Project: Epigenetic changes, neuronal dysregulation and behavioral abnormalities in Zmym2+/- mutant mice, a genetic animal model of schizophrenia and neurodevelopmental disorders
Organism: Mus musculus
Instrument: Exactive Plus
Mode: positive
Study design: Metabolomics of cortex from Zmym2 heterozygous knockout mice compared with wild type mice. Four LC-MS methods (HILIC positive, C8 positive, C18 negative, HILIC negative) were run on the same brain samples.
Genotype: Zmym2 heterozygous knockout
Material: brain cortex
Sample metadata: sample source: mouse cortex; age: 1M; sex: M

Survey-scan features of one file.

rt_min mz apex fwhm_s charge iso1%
3.83 277.180 8.4e5 3 1 19
3.83 274.274 1.2e7 3 1 17
3.86 449.154 1.1e6 235 1 25
3.86 466.176 1.2e6 2 1 20
3.87 243.159 7.3e5 4 1 17
3.89 288.290 7.0e7 6 1 18
3.91 239.162 1.6e6 3 1 12
3.91 300.290 3.6e6 3 1 19
3.91 230.248 2.8e6 3 1 15
3.93 244.264 4.5e6 5 1 16
3.95 327.078 2.0e6 3 1 20
3.95 237.075 1.2e6 162 1 6
3.95 304.300 1.2e6 3 1 23
3.98 430.889 2.6e6 3 1 11
3.98 452.871 1.5e6 3 1 12
3.98 428.892 1.3e6 3 1 11
3.98 434.883 8.6e5 3 1 11
3.98 450.873 7.8e5 3 1 12
4.02 343.296 5.1e6 3 1 20
4.02 304.285 3.3e6 3 1 20
4.02 365.278 1.8e6 3 1 19
4.04 221.117 8.6e5 3 1 15
4.04 235.169 7.8e5 3 1 18
4.05 302.305 4.0e7 3 1 20
4.05 299.162 2.4e6 3 1 19
4.05 277.180 1.5e6 3 1 20
4.08 223.064 1.6e6 3 1 4
4.09 258.279 4.8e6 3 1 16
4.09 337.075 1.1e6 3 1 22
4.09 297.083 8.9e5 3 - -
4.12 316.321 2.6e7 7 1 20
4.12 344.316 7.3e5 3 1 22
4.12 279.159 6.4e6 3 1 17
4.12 301.141 2.1e6 3 1 20
4.15 328.321 1.0e6 3 1 21
4.16 332.280 9.3e5 3 1 20
4.17 376.306 2.1e6 3 1 21
4.17 420.332 1.8e6 3 1 24
4.17 464.359 1.0e6 3 1 29
4.18 285.242 9.7e5 3 1 20
4.20 332.331 1.5e6 3 1 25
4.20 302.269 1.0e6 4 1 19
4.20 324.251 7.6e5 3 1 22
4.24 285.206 2.2e6 7 - -
4.24 272.295 2.0e6 7 1 20
4.27 273.206 7.9e5 3 1 17
4.28 297.204 3.7e6 3 1 17
4.28 257.211 7.5e5 3 1 15
4.28 399.251 4.8e6 3 1 19
4.29 310.238 3.1e6 3 1 21
4.29 322.272 1.9e6 3 1 20
4.29 300.290 1.7e6 3 1 20
4.29 282.279 8.0e5 3 1 20
4.33 332.316 1.2e6 3 1 20
4.36 330.337 1.4e8 3 1 21
4.36 371.327 1.8e6 3 1 25
4.36 284.331 1.4e6 3 1 19
4.36 374.363 1.0e6 3 1 27
4.36 369.125 8.4e5 3 1 22
4.38 304.248 8.7e5 3 1 14
4.39 330.210 1.1e6 3 1 17
4.40 403.233 1.3e7 3 1 21
4.40 425.215 8.1e6 3 1 23
4.40 395.277 1.9e6 6 1 22
4.40 329.160 1.9e6 3 1 18
4.40 434.275 1.7e6 3 1 23
4.41 302.306 7.7e5 3 1 20
4.43 286.311 1.7e7 3 1 20
4.47 299.222 7.5e5 8 - -
4.49 372.348 1.9e6 3 1 23
4.52 356.353 7.0e6 5 1 24
4.52 297.083 1.0e6 3 - -
4.52 389.112 1.1e6 3 1 28
4.55 346.332 1.4e6 3 1 23
4.58 344.353 5.8e6 7 1 24
4.58 404.337 7.4e5 3 1 23
4.59 312.326 1.0e6 5 1 22
4.60 313.274 1.3e6 4 1 20
4.61 326.269 3.6e6 3 1 22
4.61 331.225 1.5e6 3 1 20
4.61 344.226 9.0e5 3 1 22
4.62 370.296 1.6e7 3 1 23
4.62 722.505 3.3e6 4 1 41
4.62 766.532 1.9e6 4 1 41
4.62 810.558 9.9e5 3 - -
4.62 227.128 8.0e5 3 - -
4.63 634.453 8.1e6 4 1 38
4.63 678.479 5.2e6 4 1 38
4.63 414.322 2.5e7 3 1 25
4.64 458.348 2.8e7 4 1 28
4.64 546.401 1.7e7 4 1 34
4.64 590.427 1.2e7 4 1 33
4.64 397.295 3.8e6 3 1 23
4.64 441.321 1.1e6 3 1 21
4.64 502.374 2.3e7 4 1 30
4.65 236.072 1.1e7 168 - -
4.65 343.212 1.2e6 4 1 21
4.66 300.326 8.7e5 3 1 19
4.67 568.340 1.5e6 3 1 33
4.68 400.342 1.6e6 3 1 27
